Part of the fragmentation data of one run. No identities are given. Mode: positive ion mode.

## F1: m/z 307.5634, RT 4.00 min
89.039:34;117.034:79;124.990:32;135.044:275;143.003:61;145.031:171;161.012:65;163.039:999;164.047:88;167.001:41;185.011:79;203.023:65;211.033:33;218.996:30;237.008:224;252.981:55;255.018:144;273.028:327

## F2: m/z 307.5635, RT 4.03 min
117.033:153;124.991:65;135.043:247;143.005:50;145.029:191;161.012:63;163.039:999;164.042:77;167.072:50;179.075:53;203.022:73;237.008:174;252.985:41;255.017:135;273.028:245

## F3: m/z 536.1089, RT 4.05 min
117.036:39;127.039:61;135.044:88;137.063:38;145.031:105;163.039:999;164.043:119;167.071:32;185.021:52;215.056:63;237.009:52;255.019:100;273.030:70;287.055:35;319.081:37;331.079:32;359.074:129;367.107:36;377.085:422;378.082:47;411.062:74;521.102:36

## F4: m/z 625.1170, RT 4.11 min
477.991:41;540.006:113;558.016:37;622.028:999;623.031:191

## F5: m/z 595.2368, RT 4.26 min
127.041:15;163.041:27;167.072:12;267.121:26;347.077:75;349.161:14;395.169:10;411.163:253;412.166:30;533.232:42;534.246:22;535.214:35;577.228:10;595.236:999

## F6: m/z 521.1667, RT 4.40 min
137.051:48;145.100:49;155.072:668;163.038:428;164.043:92;167.070:490;168.074:47;175.038:183;177.054:76;329.106:140;330.105:63;337.106:999;338.113:178;339.120:59;481.256:46;519.189:56;519.245:106;521.163:49

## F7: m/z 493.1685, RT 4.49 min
151.077:59;163.041:129;179.070:165;205.047:79;217.083:88;235.098:59;244.100:93;291.124:169;292.133:83;325.132:121;331.116:999;332.121:263;383.100:57;493.168:478

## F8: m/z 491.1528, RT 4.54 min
139.075:32;163.038:56;203.030:18;277.181:17;311.110:151;312.117:17;331.089:22;331.113:19;381.046:43;399.061:23;491.152:999

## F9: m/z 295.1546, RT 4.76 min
137.061:68;139.078:55;151.072:58;165.089:50;167.069:65;169.084:97;179.106:86;193.079:109;207.136:174;208.141:57;221.117:152;222.127:171;225.109:97;226.114:54;236.142:133;251.165:999;252.165:160;295.153:110

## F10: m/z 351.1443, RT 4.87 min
125.060:64;139.038:52;139.076:222;153.055:632;154.058:75;165.019:54;167.071:656;168.076:90;171.070:72;185.082:999;186.088:77;197.120:159;219.066:50;265.069:48;349.125:87

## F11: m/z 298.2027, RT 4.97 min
141.095:32;167.074:43;168.007:115;168.079:41;169.086:780;170.089:60;186.017:36;251.163:54;253.143:219;286.048:999;287.052:66

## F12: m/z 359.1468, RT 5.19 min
303.049:86;331.046:999;332.048:103;346.069:285;347.075:44;359.149:96

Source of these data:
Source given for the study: food metagenome
Acquired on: maXis
Method: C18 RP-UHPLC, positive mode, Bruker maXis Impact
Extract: ethanol
Setting: food
Material: curry plant
Food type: Curry_plant
Study: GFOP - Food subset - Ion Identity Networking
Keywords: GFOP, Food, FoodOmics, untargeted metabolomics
